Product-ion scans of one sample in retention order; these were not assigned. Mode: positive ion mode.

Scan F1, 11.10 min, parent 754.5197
117.087[100]
133.082[29]
157.120[30]
159.134[24]
175.131[94]
215.158[20]
233.173[78]
244.160[19]
253.163[18]
273.204[19]
291.220[20]
333.188[19]
477.299[23]
563.379[27]
593.380[22]
709.468[19]
737.501[18]
752.533[37]

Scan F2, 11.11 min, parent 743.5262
115.072[51]
117.087[100]
157.120[45]
175.129[82]
186.121[47]
215.141[33]
233.172[79]
273.185[45]
291.214[40]
389.258[30]
409.266[40]
438.290[40]
447.296[34]
505.340[45]
563.380[52]
621.417[57]
679.466[33]
737.502[39]

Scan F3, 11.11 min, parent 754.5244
99.075[22]
101.092[21]
115.071[25]
117.087[62]
157.119[65]
175.130[100]
177.113[27]
191.122[23]
215.160[21]
233.171[48]
291.212[29]
349.260[18]
405.245[20]
535.348[19]
603.422[20]
651.429[25]
681.439[22]
723.503[18]

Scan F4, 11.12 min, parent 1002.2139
117.086[29]
157.121[32]
159.135[30]
172.101[15]
235.189[14]
263.182[17]
291.214[29]
349.257[30]
367.263[17]
445.329[13]
500.334[15]
663.116[14]
825.555[17]
929.676[15]
994.713[15]
999.729[42]
1000.223[45]
1002.213[100]

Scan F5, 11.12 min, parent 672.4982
115.072[45]
117.088[81]
157.118[57]
175.130[87]
186.124[23]
233.171[100]
244.163[22]
291.216[37]
349.260[20]
389.243[31]
419.256[29]
447.294[41]
467.310[23]
477.305[29]
505.335[40]
563.375[44]
621.422[20]
651.431[25]

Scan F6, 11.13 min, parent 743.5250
99.076[23]
115.071[32]
117.088[58]
157.120[44]
175.131[100]
186.121[23]
233.175[47]
291.216[33]
389.249[25]
438.295[22]
447.291[30]
467.305[23]
505.334[32]
563.379[32]
621.417[39]
679.465[45]
737.500[30]
741.165[26]

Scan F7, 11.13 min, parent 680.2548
175.130[1]
226.947[1]
243.097[2]
337.104[46]
338.106[10]
365.135[100]
366.138[23]
367.140[3]
677.456[7]
677.789[11]
678.125[5]
678.459[3]

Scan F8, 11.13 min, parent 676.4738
108.082[2]
157.117[3]
175.129[7]
186.121[3]
215.146[2]
233.172[7]
291.217[3]
337.103[45]
338.107[4]
365.134[100]
366.139[15]
389.252[3]
447.287[4]
477.305[2]
505.338[2]
593.390[3]
621.417[3]
651.428[3]

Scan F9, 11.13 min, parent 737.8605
99.075[15]
108.081[15]
115.070[14]
117.087[75]
157.118[47]
175.131[100]
191.126[14]
197.109[20]
233.172[77]
235.163[14]
291.221[13]
325.223[14]
349.259[21]
438.291[24]
447.299[17]
505.332[19]
563.368[19]
621.428[16]

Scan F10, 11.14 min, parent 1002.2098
117.087[20]
172.111[10]
175.133[12]
186.121[12]
233.176[27]
244.164[13]
309.223[13]
317.211[11]
349.266[10]
357.770[13]
379.274[13]
386.785[10]
523.382[11]
601.432[11]
718.533[10]
999.750[17]
1000.228[26]
1002.209[100]

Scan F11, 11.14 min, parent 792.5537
99.074[24]
115.074[46]
117.086[70]
157.119[40]
175.129[88]
215.160[50]
231.155[20]
233.171[100]
234.179[25]
291.217[30]
389.254[28]
419.261[19]
453.283[21]
505.332[27]
540.412[19]
651.428[37]
709.476[22]
767.520[22]

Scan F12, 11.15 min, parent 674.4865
117.086[54]
157.120[41]
175.130[81]
226.949[30]
233.173[100]
234.175[34]
244.165[33]
337.108[29]
361.216[30]
365.133[63]
389.251[28]
419.260[49]
447.292[51]
477.301[37]
563.371[28]
593.386[33]
621.420[30]
671.523[24]

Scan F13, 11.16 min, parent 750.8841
99.076[14]
115.071[39]
117.086[57]
157.119[34]
175.131[100]
177.108[13]
197.112[15]
233.173[60]
234.176[16]
244.163[13]
291.214[26]
292.215[15]
349.256[17]
408.305[15]
409.251[13]
421.240[13]
439.273[16]
465.334[14]

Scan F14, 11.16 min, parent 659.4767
115.071[34]
117.089[39]
118.089[25]
157.118[31]
175.131[100]
186.120[26]
233.173[60]
234.175[19]
244.164[18]
285.241[59]
286.243[17]
291.212[32]
337.099[24]
431.281[25]
433.281[17]
447.282[20]
503.317[22]
563.375[18]

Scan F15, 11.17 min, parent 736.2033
99.077[16]
115.071[41]
117.087[77]
157.119[41]
175.130[100]
215.160[25]
226.949[20]
233.172[91]
273.180[17]
291.216[37]
337.103[19]
338.108[16]
362.929[20]
389.248[18]
405.251[17]
463.285[16]
535.342[17]
695.442[25]

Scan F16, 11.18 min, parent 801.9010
115.071[22]
117.087[66]
157.120[33]
159.135[28]
175.128[100]
233.172[56]
244.160[23]
291.216[22]
349.256[25]
389.245[30]
447.294[30]
505.333[26]
563.372[27]
621.422[27]
663.514[25]
737.505[23]
795.552[28]
800.194[30]

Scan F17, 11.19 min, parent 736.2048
115.072[33]
117.088[61]
157.119[52]
175.131[100]
206.133[19]
215.142[22]
226.947[17]
233.172[81]
234.173[15]
289.199[16]
291.215[20]
419.264[14]
447.290[26]
505.327[14]
563.373[24]
621.421[15]
679.458[28]
725.460[14]

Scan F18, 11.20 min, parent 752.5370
99.076[17]
115.072[36]
117.087[76]
133.082[23]
157.119[56]
166.123[15]
175.130[87]
176.134[14]
177.110[20]
215.152[16]
233.171[100]
283.178[18]
291.215[16]
341.215[13]
407.302[17]
505.339[13]
617.447[15]
637.427[14]

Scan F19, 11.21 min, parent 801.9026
115.070[24]
157.122[42]
175.129[99]
195.144[20]
215.142[33]
233.173[100]
251.185[23]
309.225[22]
371.235[21]
389.258[28]
505.332[28]
551.898[21]
612.411[21]
621.425[24]
679.457[41]
795.551[35]
799.531[28]
800.186[24]

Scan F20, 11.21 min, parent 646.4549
108.081[8]
117.086[19]
157.119[7]
175.132[16]
185.110[8]
233.172[14]
291.213[18]
337.103[100]
389.254[8]
390.251[7]
396.239[6]
447.289[10]
505.332[11]
563.376[13]
576.494[7]
590.386[8]
643.484[12]
644.494[14]

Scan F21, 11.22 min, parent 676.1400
117.088[7]
157.118[3]
172.106[3]
175.129[7]
186.121[4]
226.948[3]
233.172[8]
291.213[3]
337.103[46]
338.107[5]
365.134[100]
366.141[8]
389.250[4]
419.263[3]
447.290[4]
477.307[3]
505.330[3]
563.378[4]

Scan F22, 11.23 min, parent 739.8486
99.076[15]
117.087[84]
157.118[27]
175.130[100]
186.121[21]
215.145[26]
233.173[90]
234.174[18]
244.164[19]
291.213[27]
389.249[20]
407.297[17]
447.293[21]
496.328[16]
505.332[32]
563.379[16]
679.461[31]
737.499[22]

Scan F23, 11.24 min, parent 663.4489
87.039[33]
115.072[48]
117.088[58]
175.130[100]
186.128[37]
226.946[33]
233.174[59]
380.246[32]
389.251[28]
433.278[30]
447.297[64]
460.302[34]
491.315[43]
549.362[32]
563.378[33]
607.401[30]
621.421[28]
663.447[67]

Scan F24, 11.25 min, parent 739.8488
99.077[19]
115.073[27]
117.087[65]
135.098[13]
157.117[38]
159.135[15]
175.130[100]
215.161[15]
233.171[81]
244.160[25]
291.213[35]
389.253[18]
447.289[30]
505.335[19]
563.386[21]
621.421[19]
679.464[18]
737.509[20]

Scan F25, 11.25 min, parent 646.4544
115.073[19]
117.088[41]
157.119[16]
175.130[35]
186.121[21]
233.173[17]
291.218[21]
313.194[17]
337.103[100]
389.251[18]
447.297[38]
448.296[10]
505.332[11]
506.342[12]
563.382[17]
577.502[12]
621.427[11]
643.490[11]

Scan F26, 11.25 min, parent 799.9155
115.071[24]
117.087[64]
157.120[57]
175.130[100]
206.136[26]
215.165[19]
233.175[67]
291.218[24]
389.248[26]
438.287[19]
447.289[23]
505.333[27]
554.375[19]
679.471[29]
737.508[23]
738.499[25]
795.538[26]
796.553[21]

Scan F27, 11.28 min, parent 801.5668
99.076[19]
101.089[19]
115.069[20]
117.087[69]
157.120[46]
175.130[100]
233.171[73]
286.859[20]
291.213[24]
349.254[21]
418.284[18]
447.299[18]
505.335[49]
583.892[18]
621.420[18]
737.501[34]
795.541[28]
799.552[23]

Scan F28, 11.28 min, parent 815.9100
115.069[45]
117.086[97]
133.082[29]
157.118[72]
159.129[23]
175.130[100]
177.106[23]
205.130[14]
233.176[50]
291.218[16]
349.252[14]
362.922[16]
425.259[21]
468.308[14]
477.326[18]
563.374[16]
814.256[19]
815.912[15]

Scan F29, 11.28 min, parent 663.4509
115.071[20]
117.086[56]
175.130[39]
179.112[17]
233.170[28]
389.252[26]
409.763[17]
431.274[19]
431.773[19]
433.269[18]
447.290[48]
489.322[19]
491.322[24]
505.329[22]
549.360[29]
563.375[27]
621.419[19]
663.444[100]

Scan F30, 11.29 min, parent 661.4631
99.075[34]
115.073[26]
117.087[100]
157.119[56]
175.129[44]
186.120[58]
233.171[47]
244.160[26]
371.242[31]
389.247[39]
431.271[28]
433.278[32]
447.291[68]
460.298[27]
491.318[44]
505.330[53]
607.401[36]
621.411[31]

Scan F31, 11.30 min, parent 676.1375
117.089[2]
157.118[4]
175.128[3]
226.949[3]
233.170[5]
244.161[2]
291.213[2]
337.102[42]
338.102[3]
349.257[2]
361.215[2]
365.133[100]
366.138[11]
389.250[2]
419.261[2]
447.293[3]
477.303[2]
505.332[2]

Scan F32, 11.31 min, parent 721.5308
115.072[25]
117.088[43]
157.119[54]
175.130[100]
176.133[16]
177.112[28]
186.120[19]
197.111[20]
215.160[20]
233.175[70]
291.210[24]
349.254[29]
389.251[26]
405.241[17]
433.267[16]
447.289[29]
563.378[25]
623.404[17]

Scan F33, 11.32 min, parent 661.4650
101.092[27]
115.072[31]
117.087[78]
157.120[36]
175.130[93]
186.118[27]
215.145[27]
233.172[100]
317.191[31]
375.237[59]
389.251[46]
433.274[52]
447.292[51]
491.315[40]
505.340[49]
549.361[35]
563.377[54]
621.416[57]

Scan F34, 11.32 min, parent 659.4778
99.077[32]
108.084[30]
117.086[58]
157.118[44]
175.131[100]
179.115[54]
233.174[90]
273.183[39]
291.214[37]
389.249[70]
433.282[75]
447.290[61]
448.292[31]
491.315[55]
505.338[62]
563.377[37]
607.400[52]
621.423[39]

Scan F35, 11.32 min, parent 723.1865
99.075[25]
115.072[42]
117.086[71]
133.082[15]
157.119[26]
159.136[18]
175.130[100]
206.138[23]
215.142[22]
233.172[42]
291.216[20]
361.219[17]
389.251[15]
447.290[17]
563.374[18]
565.353[21]
679.460[31]
681.442[27]

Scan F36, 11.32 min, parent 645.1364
115.071[31]
117.086[44]
157.118[35]
175.129[100]
186.120[37]
233.173[90]
302.211[27]
313.196[38]
389.250[45]
409.772[27]
447.291[68]
487.322[26]
505.339[35]
525.355[29]
563.375[49]
564.383[27]
621.418[75]
643.490[36]

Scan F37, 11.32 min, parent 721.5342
99.075[31]
115.072[41]
117.087[100]
133.081[17]
157.118[70]
159.136[21]
175.130[98]
177.113[19]
233.173[97]
263.183[18]
273.199[21]
291.218[23]
389.252[23]
505.333[22]
593.388[19]
622.425[18]
679.462[23]
681.442[19]

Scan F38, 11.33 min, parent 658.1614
117.086[79]
157.118[52]
175.131[100]
186.123[34]
215.141[27]
226.950[26]
233.171[53]
234.176[25]
291.209[37]
375.231[26]
389.250[39]
433.276[44]
447.290[80]
489.314[29]
505.337[36]
549.361[30]
607.406[28]
621.416[29]

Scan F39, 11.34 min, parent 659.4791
115.073[30]
117.088[100]
157.117[40]
175.131[100]
186.119[29]
197.112[23]
215.141[31]
233.174[78]
244.165[29]
291.216[32]
375.230[29]
389.249[30]
447.292[50]
491.322[30]
505.330[28]
563.379[39]
607.407[40]
621.425[30]

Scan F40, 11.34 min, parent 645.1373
115.070[18]
117.087[35]
157.119[35]
175.130[56]
186.122[36]
233.174[68]
291.210[22]
389.249[72]
439.289[17]
447.294[100]
448.294[19]
467.304[18]
496.331[21]
505.334[31]
563.376[45]
564.385[22]
621.418[31]
643.499[18]

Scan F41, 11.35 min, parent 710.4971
115.070[4]
117.087[9]
157.120[8]
175.130[15]
186.117[4]
191.127[4]
233.172[15]
291.212[4]
337.103[5]
365.136[100]
366.139[36]
367.142[3]
389.244[4]
398.277[4]
447.287[7]
579.373[4]
665.445[4]
679.457[5]

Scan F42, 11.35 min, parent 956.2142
99.076[30]
101.092[52]
117.087[50]
157.118[67]
159.133[37]
175.130[100]
215.160[39]
233.172[92]
244.164[28]
273.189[56]
291.216[53]
292.220[25]
299.725[60]
328.752[44]
447.291[26]
465.342[29]
563.372[26]
956.214[88]

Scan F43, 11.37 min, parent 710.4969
99.077[5]
117.086[14]
157.120[10]
175.130[13]
215.164[4]
233.170[7]
234.176[5]
291.213[5]
365.135[100]
366.139[30]
367.145[4]
447.295[3]
505.338[5]
563.376[4]
579.371[6]
621.417[4]
637.418[4]
638.415[3]

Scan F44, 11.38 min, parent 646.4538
115.071[22]
117.088[62]
157.118[30]
175.129[65]
186.122[35]
215.141[35]
233.171[64]
302.202[24]
313.197[27]
337.102[100]
389.248[44]
409.265[28]
447.292[70]
448.292[27]
467.309[30]
505.336[61]
563.374[53]
621.420[60]

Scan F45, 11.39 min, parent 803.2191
99.076[39]
115.071[25]
117.087[81]
133.083[30]
157.119[68]
159.134[26]
175.129[100]
215.155[28]
233.172[89]
234.174[22]
438.283[21]
447.288[26]
505.327[22]
679.469[27]
737.492[24]
801.227[22]
801.561[28]
803.222[32]

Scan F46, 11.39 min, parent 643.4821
117.088[49]
157.120[36]
175.129[94]
186.120[29]
215.142[25]
233.172[100]
291.215[55]
313.193[23]
380.242[32]
389.246[61]
438.289[22]
447.290[62]
505.336[63]
506.330[26]
563.375[44]
564.374[23]
621.416[51]
622.428[22]

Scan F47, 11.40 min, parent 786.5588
87.037[18]
115.072[33]
117.088[72]
133.082[25]
157.118[34]
175.127[57]
177.110[24]
205.142[24]
233.173[100]
291.228[20]
302.207[18]
337.103[22]
397.282[19]
445.226[27]
609.383[25]
723.488[21]
764.512[17]
784.844[20]

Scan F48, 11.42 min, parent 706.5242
117.089[8]
157.117[3]
175.131[13]
186.121[5]
233.173[11]
244.163[3]
291.217[5]
337.102[5]
349.262[3]
365.134[100]
366.139[21]
367.144[5]
389.249[5]
447.297[4]
505.334[3]
563.381[3]
579.364[6]
679.466[3]

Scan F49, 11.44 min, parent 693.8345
115.070[19]
117.087[36]
157.122[25]
173.118[19]
175.130[100]
215.160[21]
216.921[16]
233.171[72]
313.204[18]
337.103[17]
365.141[20]
380.241[16]
381.107[18]
407.305[20]
419.261[20]
447.296[21]
487.326[19]
593.383[24]

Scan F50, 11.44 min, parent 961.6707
117.087[41]
157.118[44]
175.130[22]
206.137[37]
233.175[46]
244.164[33]
273.187[22]
302.211[30]
563.379[25]
621.421[36]
679.456[25]
737.507[31]
795.542[21]
958.190[94]
958.692[100]
959.187[94]
959.692[44]
961.668[54]

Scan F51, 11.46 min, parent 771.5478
117.088[84]
157.116[49]
166.123[16]
175.130[100]
186.125[18]
206.139[21]
215.137[18]
215.159[20]
233.174[82]
237.157[20]
362.926[23]
430.922[17]
486.366[17]
491.320[21]
505.324[24]
637.408[27]
753.492[18]
769.215[17]

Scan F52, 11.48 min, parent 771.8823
99.078[24]
101.089[23]
115.070[33]
117.087[59]
157.120[80]
159.134[30]
175.131[100]
215.162[36]
226.948[30]
233.174[76]
291.219[31]
349.257[22]
362.932[20]
407.297[18]
447.286[27]
503.314[21]
521.333[19]
770.190[23]

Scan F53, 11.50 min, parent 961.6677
117.086[24]
157.119[21]
175.130[44]
206.137[17]
233.174[26]
244.163[25]
389.258[19]
447.295[25]
621.413[26]
679.451[20]
737.498[29]
853.588[18]
958.181[62]
958.686[100]
959.187[65]
959.691[46]
960.164[23]
961.673[75]

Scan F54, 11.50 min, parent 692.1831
99.075[30]
115.072[34]
117.086[100]
157.121[59]
175.129[94]
215.143[44]
233.171[92]
234.179[31]
263.185[27]
291.215[36]
349.259[32]
389.247[40]
419.256[40]
447.283[40]
505.335[32]
535.340[30]
563.371[44]
621.415[30]

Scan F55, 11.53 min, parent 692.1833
99.076[35]
115.071[62]
117.087[80]
157.120[43]
173.110[23]
175.130[100]
186.122[33]
233.172[85]
291.214[54]
361.217[32]
389.251[24]
409.268[26]
447.293[27]
505.334[55]
535.343[27]
593.380[33]
651.425[28]
680.461[25]

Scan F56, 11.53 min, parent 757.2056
97.061[16]
115.069[35]
117.087[72]
157.119[38]
175.129[92]
215.157[22]
233.173[100]
273.182[19]
291.212[48]
349.256[23]
352.898[20]
445.230[37]
445.276[22]
447.287[18]
505.338[35]
621.423[22]
695.451[20]
755.508[18]

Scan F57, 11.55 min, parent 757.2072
115.070[43]
117.087[100]
133.084[19]
175.130[82]
214.136[26]
215.140[28]
230.149[23]
233.170[63]
291.215[31]
425.300[22]
445.231[51]
447.289[29]
496.319[23]
505.336[20]
563.385[20]
621.428[18]
737.501[19]
755.516[20]

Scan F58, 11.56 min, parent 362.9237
77.034[4]
90.972[4]
105.029[100]
106.032[17]
123.042[5]
135.070[5]
163.072[30]
164.076[4]
165.076[5]
243.099[5]
277.174[4]
305.150[4]
305.170[4]
327.188[4]

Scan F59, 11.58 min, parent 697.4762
117.086[52]
157.119[69]
175.131[50]
215.142[27]
230.146[29]
233.173[93]
361.216[26]
380.246[24]
395.253[30]
419.262[63]
477.301[34]
482.317[25]
505.333[34]
535.353[34]
563.376[32]
621.410[37]
651.426[36]
697.477[100]

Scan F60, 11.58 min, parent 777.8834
115.071[57]
117.087[100]
157.121[16]
175.130[89]
208.136[19]
226.947[35]
233.172[57]
282.197[16]
431.283[21]
447.298[17]
491.317[17]
564.369[18]
603.411[23]
723.471[16]
737.503[19]
774.893[16]
775.190[88]
775.518[49]

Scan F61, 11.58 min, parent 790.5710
99.074[32]
115.072[48]
117.086[100]
157.118[78]
175.129[83]
177.108[29]
233.174[48]
291.212[40]
333.183[24]
365.132[27]
447.292[29]
482.325[30]
505.341[26]
563.370[35]
621.414[33]
679.449[24]
767.514[43]
788.208[37]

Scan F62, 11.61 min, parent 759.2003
99.076[24]
115.071[36]
117.088[64]
157.119[41]
175.129[100]
215.151[35]
233.172[70]
291.217[50]
349.259[32]
371.241[22]
389.249[25]
438.291[21]
445.232[54]
447.292[24]
505.338[25]
621.411[28]
679.474[24]
737.509[48]

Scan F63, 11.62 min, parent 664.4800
115.073[16]
117.087[56]
157.119[50]
158.964[15]
175.130[100]
226.947[31]
233.172[34]
251.185[16]
273.185[17]
286.857[18]
291.215[33]
309.229[16]
349.256[18]
350.262[15]
351.228[14]
447.288[15]
621.418[14]
662.788[16]

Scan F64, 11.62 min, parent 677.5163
115.074[2]
117.087[2]
157.116[2]
175.129[3]
186.120[1]
215.163[1]
226.951[3]
233.174[4]
337.103[49]
338.107[8]
365.135[100]
366.137[16]
367.139[2]
447.293[1]
621.414[1]

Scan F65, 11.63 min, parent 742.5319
117.088[73]
133.080[15]
157.120[19]
175.131[100]
226.951[26]
233.172[56]
234.175[15]
291.203[19]
309.221[15]
419.269[16]
477.295[21]
505.338[18]
621.421[22]
623.387[16]
637.411[15]
677.538[25]
679.469[17]
740.833[14]

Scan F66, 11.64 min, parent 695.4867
99.076[29]
115.071[33]
117.087[76]
157.119[46]
175.130[100]
215.159[27]
233.173[58]
291.216[31]
389.251[37]
419.260[30]
424.269[27]
447.293[42]
505.337[36]
563.374[28]
593.387[29]
621.418[33]
651.427[34]
679.462[35]

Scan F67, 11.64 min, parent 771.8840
87.040[13]
99.077[21]
101.091[13]
115.071[19]
117.086[64]
133.083[14]
157.120[44]
159.138[14]
175.129[100]
215.143[17]
233.172[58]
291.214[33]
349.264[13]
362.927[12]
389.248[15]
405.252[15]
505.335[18]
769.496[15]

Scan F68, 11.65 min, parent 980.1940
87.038[7]
99.087[9]
157.084[9]
226.946[12]
233.171[7]
384.301[7]
426.850[8]
486.886[9]
513.386[25]
529.865[11]
539.361[9]
557.420[11]
559.415[9]
604.910[9]
814.937[9]
840.923[10]
915.597[8]
980.191[100]

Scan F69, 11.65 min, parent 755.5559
99.077[17]
115.070[42]
117.087[57]
133.083[16]
147.099[14]
157.120[35]
175.129[100]
177.113[20]
215.164[15]
233.173[41]
234.177[16]
291.214[25]
297.191[18]
463.290[15]
505.332[17]
579.364[14]
617.442[17]
637.408[17]

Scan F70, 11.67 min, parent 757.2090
87.038[21]
99.074[30]
115.071[18]
117.086[97]
157.120[63]
159.133[27]
175.130[100]
215.142[24]
233.172[92]
235.159[27]
291.215[39]
331.224[22]
371.238[18]
445.227[35]
447.293[22]
563.373[16]
621.417[22]
737.512[28]

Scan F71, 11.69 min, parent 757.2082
99.074[37]
115.071[44]
117.086[100]
133.082[21]
157.119[62]
175.130[94]
186.122[22]
206.139[18]
215.143[16]
233.173[74]
291.213[25]
445.232[24]
447.293[22]
563.378[22]
621.420[21]
679.457[19]
737.503[22]
753.492[15]

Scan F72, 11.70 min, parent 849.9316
99.075[27]
117.088[54]
133.082[17]
135.094[14]
157.120[43]
159.135[23]
175.128[100]
233.176[59]
256.168[13]
291.212[15]
397.375[15]
444.301[14]
477.830[13]
512.339[15]
541.347[14]
582.886[13]
679.450[19]
690.977[13]

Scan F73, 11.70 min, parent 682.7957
117.088[4]
175.130[5]
186.123[2]
208.135[2]
233.171[6]
337.103[48]
338.105[15]
339.108[4]
365.135[100]
366.138[47]
367.140[8]
375.229[2]
433.274[2]
447.290[6]
448.298[2]
621.414[2]
665.438[3]
682.798[9]

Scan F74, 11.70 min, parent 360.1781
77.037[14]
105.029[100]
105.079[4]
106.034[6]
163.073[35]
164.073[9]
293.172[3]
358.343[3]

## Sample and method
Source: Mus musculus
MS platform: maXis
Preparation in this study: Feces extracted overnight in 70:30 methanol-water, homogenized; C18 HPLC or UPLC with water-acetonitrile 0.1% formic acid gradient; Bruker maXis qTOF, positive-ion data-dependent MS/MS.
Material: feces
Strain: C57BL/6NHsd
Title: Letrozole Treated Mice Fecal Metabolome
